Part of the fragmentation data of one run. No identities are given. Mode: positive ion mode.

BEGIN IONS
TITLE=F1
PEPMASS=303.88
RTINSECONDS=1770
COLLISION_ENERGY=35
166.095 2
214.976 3
241.047 2
244.932 4
257.235 4
257.860 9
262.825 100
280.929 33
285.170 25
286.168 23
292.183 16
298.290 12
END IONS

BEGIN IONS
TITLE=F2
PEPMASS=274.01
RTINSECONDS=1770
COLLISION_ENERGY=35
77.068 4
145.068 4
146.954 5
169.974 6
185.102 16
217.252 9
218.193 3
225.052 9
227.947 47
233.075 28
242.134 4
243.026 8
246.279 10
250.755 9
255.200 15
256.167 100
257.051 12
264.771 31
END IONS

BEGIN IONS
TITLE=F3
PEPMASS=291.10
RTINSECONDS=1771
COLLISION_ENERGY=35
123.996 13
129.902 1
144.953 51
160.054 1
161.985 100
206.000 3
216.121 2
228.146 2
229.046 5
245.226 21
246.046 2
247.088 2
254.924 6
262.820 2
273.117 36
274.043 6
END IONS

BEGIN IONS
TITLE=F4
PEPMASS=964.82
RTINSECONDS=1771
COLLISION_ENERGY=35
796.532 79
831.427 100
END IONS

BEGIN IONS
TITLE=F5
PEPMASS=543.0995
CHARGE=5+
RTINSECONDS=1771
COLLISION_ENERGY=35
522.828 2
620.637 10
621.313 2
625.298 100
626.851 2
646.372 6
650.619 51
653.008 32
757.067 3
1879.778 3
1926.361 3
1949.453 8
1957.929 5
1963.146 4
1979.504 2
1982.179 2
1997.800 2
1998.516 8
END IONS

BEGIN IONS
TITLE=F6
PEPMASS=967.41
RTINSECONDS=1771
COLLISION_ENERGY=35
416.248 12
638.187 75
684.632 50
767.680 16
819.050 100
847.019 12
848.966 10
852.348 21
926.773 18
END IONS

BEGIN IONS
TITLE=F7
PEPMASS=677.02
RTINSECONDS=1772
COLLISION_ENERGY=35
430.153 38
444.265 8
445.483 13
455.231 18
456.308 6
479.449 16
501.786 10
517.864 6
546.085 19
561.512 18
564.337 20
616.950 10
631.486 63
633.242 29
641.224 7
648.477 23
667.097 100
668.591 92
END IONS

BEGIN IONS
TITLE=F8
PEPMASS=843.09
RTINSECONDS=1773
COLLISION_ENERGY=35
560.134 61
570.113 37
588.891 45
646.989 43
648.179 28
743.091 53
753.819 92
757.129 51
799.119 73
802.410 74
806.710 42
813.809 100
816.111 25
817.767 75
818.597 66
821.040 37
824.319 83
827.494 86
END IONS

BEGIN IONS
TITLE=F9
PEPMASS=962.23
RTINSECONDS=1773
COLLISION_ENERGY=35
516.221 27
655.831 59
712.148 23
718.047 83
800.280 46
826.689 41
827.617 62
847.831 56
850.605 100
864.201 34
932.293 33
935.144 95
END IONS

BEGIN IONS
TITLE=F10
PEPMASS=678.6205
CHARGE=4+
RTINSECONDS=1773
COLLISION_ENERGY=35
777.146 8
833.233 13
866.659 9
1850.907 30
1855.999 6
1901.058 65
1940.963 29
1945.506 10
1956.379 10
1973.923 9
1975.393 9
1977.554 8
1983.413 12
1986.692 8
1987.828 100
1989.883 6
1992.987 22
1996.480 23
END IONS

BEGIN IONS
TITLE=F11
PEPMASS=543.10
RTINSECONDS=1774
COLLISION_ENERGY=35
188.063 10
228.849 11
377.044 13
398.333 49
405.279 30
424.137 24
426.341 14
445.206 15
475.493 16
485.794 23
490.031 27
510.461 17
515.568 24
516.764 100
522.739 39
524.080 15
525.270 45
534.794 10
END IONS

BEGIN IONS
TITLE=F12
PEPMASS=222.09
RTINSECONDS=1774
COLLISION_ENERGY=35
134.025 11
204.006 100
END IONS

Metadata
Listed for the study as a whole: food metagenome, blank sample
MS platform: LTQ-FT (Thermo Fisher Scientific)
This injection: organism: food metagenome; food: Pork sausage Vienna
Data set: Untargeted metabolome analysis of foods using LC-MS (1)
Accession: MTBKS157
